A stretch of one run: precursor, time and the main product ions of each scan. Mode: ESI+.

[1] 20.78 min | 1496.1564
strong (>30%): 734.6823 735.6917 736.6582 760.7057 761.7119 762.6885
medium (5-30%): 748.6770 749.6952 750.7935 774.7085 775.7443 776.6837 918.7079 944.7997 1437.2960
weak (<5%): 917.6857 919.6769 943.9281 945.8314 1435.6815 1436.4365

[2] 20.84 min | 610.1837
strong (>30%): 221.0850 355.0709
medium (5-30%): 149.0452 239.0958 266.9998 281.0521 285.0106 299.0625 400.9857 415.0379 418.9966
weak (<5%): 167.0558 225.0435 326.9670 344.9776

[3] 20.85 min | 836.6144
strong (>30%): 184.0398 651.6756
medium (5-30%): 184.8719
weak (<5%): 504.4358

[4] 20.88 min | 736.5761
strong (>30%): 184.0737
medium (5-30%): 185.0773 186.0780
weak (<5%): 125.0000

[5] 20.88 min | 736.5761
strong (>30%): 184.0955 185.0792
medium (5-30%): 186.0083

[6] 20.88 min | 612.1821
strong (>30%): 221.0850 355.0708 356.0717 357.0688
medium (5-30%): 149.0452 222.0852 223.0815 239.0957 266.9997 281.0519 282.0528 283.0496 285.0106 286.0112 287.0079 299.0623 300.0629 301.0598 401.9853 402.9835 417.0357 420.9953
weak (<5%): 147.0658 150.0446 151.0421 167.0558 225.0434 240.0957 241.0927 267.9996 268.9977 344.9784 346.9748 400.9842 415.0382 416.0402

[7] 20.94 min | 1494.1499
strong (>30%): 734.6554 735.6530 760.6792 761.6952
medium (5-30%): 748.7767 749.7056 774.6814 775.8103 918.8394 943.8948 944.8779 1436.3094
weak (<5%): 736.6327 759.8579 762.6933 763.7997 885.5426 917.9545 945.8103

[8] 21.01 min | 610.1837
strong (>30%): 355.0706
medium (5-30%): 149.0451 221.0848 239.0956 266.9996 281.0518 285.0104 299.0622 400.9854 415.0376 418.9958
weak (<5%): 167.0558 225.0429 344.9774 489.0573

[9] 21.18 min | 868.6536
strong (>30%): 504.4419 683.7271 808.6435 810.7314
medium (5-30%): 534.2585 574.5157 584.4361 586.5211 685.5919 809.5802
weak (<5%): 266.0751 343.4213 506.6159 603.6934 605.7325 770.8860 811.7695 812.7742 833.6499 851.6212

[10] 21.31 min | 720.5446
strong (>30%): 579.6033
medium (5-30%): 577.6927 578.6748 580.3415

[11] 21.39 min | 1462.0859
strong (>30%): 577.5528 603.6682 718.5704 744.7590
medium (5-30%): 462.4245 604.5026 743.3787
weak (<5%): 1403.4371

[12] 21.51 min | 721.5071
strong (>30%): 580.6995
medium (5-30%): 578.6315 579.6597
weak (<5%): 185.0284 352.3563 421.4570 703.3708

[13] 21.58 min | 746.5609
strong (>30%): 184.0737 605.5428
medium (5-30%): 603.5330 604.5436
weak (<5%): 185.0777 265.2532 266.2566

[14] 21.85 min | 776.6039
strong (>30%): 184.0737 385.2744
medium (5-30%): 185.0772 186.0780 392.2935
weak (<5%): 294.3162 776.6096

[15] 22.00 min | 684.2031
strong (>30%): 149.0452 221.0849 225.0434 341.0187 355.0708 359.0294
medium (5-30%): 167.0558 207.0328 223.0643 239.0957 266.9998 281.0520 285.0105 299.0623 400.9855 418.9962 429.0899 475.0049
weak (<5%): 147.0660 209.0124 295.1039 324.9873 342.9984 415.0375

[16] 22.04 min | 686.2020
strong (>30%): 149.0451 221.0848 225.0433 341.0185 342.0193 343.0164 355.0706 356.0713 357.0687 359.0294 360.0300 361.0269 431.0871
medium (5-30%): 147.0659 150.0441 151.0416 222.0858 223.0799 226.0436 227.0393 239.0953 241.0912 281.0520 282.0527 283.0494 285.0103 286.0111 287.0079 299.0619 301.0591 400.9856 401.9836 402.9834 429.0887 430.0898 477.0018

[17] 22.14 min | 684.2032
strong (>30%): 149.0452 221.0849 225.0434 341.0187 355.0707 359.0294 429.0898
medium (5-30%): 147.0658 167.0558 207.0325 223.0642 239.0958 266.9996 281.0518 285.0106 299.0624 400.9857 418.9963 475.0048
weak (<5%): 266.2850 295.1029 324.9873 415.0373 489.0539

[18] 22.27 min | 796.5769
strong (>30%): 184.0738 655.5672
weak (<5%): 93.0699 95.0855 107.0856 109.1014 121.1014 125.0000 135.1172 205.1957 265.2533

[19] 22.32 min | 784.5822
strong (>30%): 725.6129
medium (5-30%): 601.6237 643.6783 724.9825
weak (<5%): 642.7039 726.3995

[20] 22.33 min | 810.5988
strong (>30%): 146.9821 605.5517 627.5340 751.5269 810.6006
medium (5-30%): 184.0738
weak (<5%): 467.2547

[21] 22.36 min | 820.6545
strong (>30%): 679.6897 762.7033
medium (5-30%): 184.0507 635.7047 678.6406 760.6875 761.7944 776.6215 777.6679
weak (<5%): 504.4880 552.4272 665.8651 677.6593 763.4643

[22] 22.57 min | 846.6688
strong (>30%): 788.6733
medium (5-30%): 661.6990 705.6256
weak (<5%): 789.5345

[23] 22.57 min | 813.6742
strong (>30%): 184.0238
medium (5-30%): 185.0877 186.0624 628.7263 753.6446 754.6633 795.7820
weak (<5%): 508.3695 629.6962 752.7362 770.5519 794.7178 796.7357

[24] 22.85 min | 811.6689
strong (>30%): 184.0339 751.6755 752.6575
medium (5-30%): 670.6906 750.7409 793.7349
weak (<5%): 627.7678 794.7014

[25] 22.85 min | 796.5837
strong (>30%): 184.0738 369.3374 655.5671 796.5779
medium (5-30%): 91.0542 95.0855 105.0699 109.1013 119.0858 133.1015 164.0086 203.1801 330.2799 423.3481
weak (<5%): 93.0699 97.1011 107.0857 111.1170 117.0701 120.9664 121.1015 123.1172 125.0002 131.0858 135.1169 145.1019 147.1174 157.1015 171.1172 269.2276 295.3001 338.3425 361.2755 632.5714 633.5744 654.5497

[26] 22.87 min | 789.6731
strong (>30%): 183.9963
medium (5-30%): 185.0156 186.0337 745.5930 746.6126
weak (<5%): 506.3697 747.6726 770.7932 771.7565

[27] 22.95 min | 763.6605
strong (>30%): 184.0739
medium (5-30%): 185.0775 186.0782 639.5904
weak (<5%): 125.0002 146.9823

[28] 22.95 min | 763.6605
strong (>30%): 184.0298 638.6742 639.6732
medium (5-30%): 185.0078 186.0377 578.5961 745.6072
weak (<5%): 622.6483

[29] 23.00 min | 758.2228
strong (>30%): 149.0453 221.0850 225.0436 281.0521 299.0625 341.0189 355.0710 359.0297 415.0379
medium (5-30%): 147.0661 167.0559 184.0739 239.0959 285.0107 326.9666 344.9774 429.0901 475.0050
weak (<5%): 207.0329 209.0122 223.0645 266.9999 295.1041 324.9866 400.9862 418.9962 460.9524 503.1087

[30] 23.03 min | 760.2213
strong (>30%): 149.0451 184.0737 221.0848 281.0518 282.0526 283.0489 299.0621 301.0596 341.0186 343.0165 355.0706 357.0688 359.0294 361.0270 415.0377 417.0355 431.0877
medium (5-30%): 147.0658 151.0419 167.0559 222.0849 223.0811 225.0436 239.0956 295.1033 300.0630 342.0186 344.9774 356.0716 360.0290 416.0383 429.0899 430.0908 477.0034 505.1066 619.5681

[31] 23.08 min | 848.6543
strong (>30%): 184.0515 707.7394 788.7411 789.7319
medium (5-30%): 663.8184 790.6829
weak (<5%): 526.3661 528.4473 538.5520 664.7398 665.7046 706.8702 767.7047 768.7148 787.8860 797.7958 804.7018 805.6899

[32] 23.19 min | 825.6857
strong (>30%): 183.9922 684.7070
medium (5-30%): 683.7071 765.6884 766.6325 783.6387 807.7462 825.6898
weak (<5%): 185.0129 641.7451 642.6412 685.7427 764.9395

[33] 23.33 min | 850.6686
strong (>30%): 183.9795
medium (5-30%): 709.7020 790.6932 791.6913 815.6475
weak (<5%): 538.5984 665.7214 667.6890 789.6819 792.6782 833.6677

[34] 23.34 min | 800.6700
strong (>30%): 184.0108 659.6373
medium (5-30%): 184.9904 657.6461 658.6943 781.7576 782.7776
weak (<5%): 660.4472

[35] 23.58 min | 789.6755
strong (>30%): 184.0844
medium (5-30%): 185.0615 186.0422 770.8466 771.7682
weak (<5%): 789.6842

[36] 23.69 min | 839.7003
strong (>30%): 184.0692 779.7050 780.6935
medium (5-30%): 654.7512 655.6787 762.6719 778.7533 792.6997 821.7971
weak (<5%): 653.6815 656.7036 698.7992 761.7462 781.6974 791.7680 822.6604

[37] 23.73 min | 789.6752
strong (>30%): 184.0426
medium (5-30%): 185.0674 186.0522 770.7457 771.7725

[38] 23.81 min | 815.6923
strong (>30%): 184.0537
medium (5-30%): 185.0376 796.7484 797.7853
weak (<5%): 186.0277

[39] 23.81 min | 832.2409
strong (>30%): 221.0849 281.0519 299.0623 355.0707
medium (5-30%): 149.0451 167.0558 184.0737 225.0433 239.0956 267.0000 285.0104 341.0186 344.9771 359.0294 400.9856 415.0376
weak (<5%): 147.0659 185.0773 207.0328 326.9664 418.9958 429.0902

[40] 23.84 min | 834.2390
strong (>30%): 221.0849 281.0522 299.0625 355.0708 356.0715 357.0685
medium (5-30%): 149.0452 151.0424 167.0550 184.0740 207.9987 222.0856 223.0811 225.0436 239.0958 282.0529 283.0492 285.0108 300.0635 301.0593 341.0184 342.0193 343.0171 359.0297 360.0320 361.0273 402.9819 415.0377 416.0396 417.0360 429.0900 431.0879 747.4923
weak (<5%): 147.0662 287.0095 430.0914

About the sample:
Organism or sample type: Homo sapiens
Acquired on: LTQ Orbitrap Velos
Time: 72 h
Dose: 5 uM
Strain: Huh7 cell line
Material: cultured cells (lipid extract)
Method: positive ion mode lipidomics, LC-MS/MS
Data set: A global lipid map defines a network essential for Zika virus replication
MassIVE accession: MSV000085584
